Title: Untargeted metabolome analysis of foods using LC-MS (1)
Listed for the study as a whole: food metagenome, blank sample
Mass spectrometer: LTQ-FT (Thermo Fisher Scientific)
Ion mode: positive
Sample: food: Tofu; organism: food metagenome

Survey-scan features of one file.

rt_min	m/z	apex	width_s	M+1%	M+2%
18.78	332.134	4.1e4	7	-	-
18.78	613.822	4.1e4	8	-	-
18.78	690.547	4.0e4	10	-	-
18.78	234.060	3.7e4	8	-	-
18.78	789.192	3.0e4	11	-	-
18.78	385.061	2.6e4	7	-	-
18.78	552.443	2.6e4	8	-	-
18.78	424.959	2.2e4	8	-	-
18.81	245.077	7.9e4	5	-	-
18.81	843.092	4.8e4	13	-	-
18.81	962.240	4.4e4	9	-	-
18.81	964.820	4.3e4	14	-	-
18.81	562.949	4.2e4	13	-	-
18.81	614.737	3.9e4	12	-	-
18.81	750.200	3.7e4	9	-	-
18.81	612.644	3.7e4	9	-	-
18.81	613.809	3.7e4	9	-	-
18.81	959.675	3.6e4	9	-	-
18.81	690.531	3.4e4	11	-	-
18.81	561.194	3.3e4	13	-	-
18.81	517.716	3.2e4	13	-	-
18.81	673.218	3.2e4	8	-	-
18.81	967.413	3.2e4	9	-	-
18.81	1120.607	3.1e4	9	-	-
18.81	1124.107	3.1e4	9	-	-
18.81	789.174	3.0e4	10	-	-
18.81	748.640	3.0e4	11	-	-
18.81	747.086	2.9e4	11	-	-
18.81	563.831	2.8e4	13	-	-
18.81	245.075	2.8e4	11	-	-
18.81	330.059	2.8e4	6	-	-
18.81	1127.629	2.7e4	11	-	-
18.81	1122.354	2.6e4	9	-	-
18.81	675.746	2.5e4	8	-	-
18.81	437.103	2.5e4	6	-	-
18.81	323.104	2.4e4	8	-	-
18.81	560.320	2.4e4	14	-	-
18.81	677.018	2.3e4	9	-	-
18.83	304.150	9.6e4	6	15	-
18.83	409.019	4.7e4	18	18	-
18.83	376.171	3.8e4	4	-	-
18.83	492.153	3.0e4	6	-	-
18.83	988.327	2.7e4	8	38	-
18.86	256.093	5.7e4	9	-	-
18.86	675.107	3.6e4	6	-	-
18.86	438.117	3.0e4	14	-	-
18.88	323.182	9.5e4	8	12	-
18.88	374.108	6.3e4	9	-	-
18.91	417.112	3.7e4	10	-	-
18.91	182.081	2.2e4	11	-	-
18.93	524.197	5.0e4	12	25	-
18.93	848.302	2.5e4	12	41	-
19.02	798.322	2.4e4	11	28	-
19.05	474.217	3.2e4	13	21	-
19.18	684.254	3.6e4	112	-	-
19.32	360.150	2.3e4	111	15	-
19.60	284.099	4.9e4	13	8	-
19.74	319.150	3.2e4	15	13	-
19.84	474.217	6.0e4	19	21	3
19.84	798.322	3.8e4	19	37	9
20.36	219.080	3.0e4	18	8	6
20.36	437.152	2.3e4	16	17	-
21.10	653.239	2.8e4	92	30	-
22.65	621.239	4.9e4	65	28	6
22.86	312.127	6.5e4	128	-	-
23.12	570.099	2.2e4	17	-	-
23.16	569.898	2.5e4	15	-	-
23.30	611.932	2.2e4	14	96	-
24.30	518.470	4.0e4	15	-	-
24.30	518.671	2.8e4	15	-	-
24.30	647.836	2.5e4	17	8	-
24.30	518.270	2.4e4	17	8	6
24.77	552.142	2.9e4	16	20	9
24.99	697.961	3.7e4	15	102	-
25.60	608.256	2.1e4	15	52	-
26.21	289.091	5.1e4	23	13	-
26.25	599.157	5.1e4	19	25	5
26.31	454.170	9.9e4	16	22	2
26.41	166.086	3.3e4	29	13	-
26.44	166.085	4.1e4	24	11	-
26.44	556.362	2.4e4	27	41	9
26.77	736.302	4.7e4	16	102	-
27.36	917.375	2.4e4	17	45	13
27.57	311.128	5.7e4	17	9	43
27.57	931.356	2.6e4	17	46	12
27.77	774.646	2.2e4	14	114	-
28.17	384.115	2.9e4	17	16	-
28.71	742.961	3.8e4	12	6	-
28.71	619.303	3.1e4	12	77	-
28.71	743.161	3.1e4	12	-	-
28.75	619.469	3.5e4	12	10	-
28.83	485.140	2.3e4	18	21	-
28.86	526.271	3.8e4	11	71	-
30.06	391.087	3.8e4	25	16	-
30.25	337.198	2.2e4	14	15	-
30.47	795.973	8.1e4	11	-	-
30.47	796.174	5.6e4	11	-	-
30.47	795.372	4.6e4	11	56	-
30.47	994.466	2.5e4	9	11	-
30.47	994.215	2.4e4	9	69	-
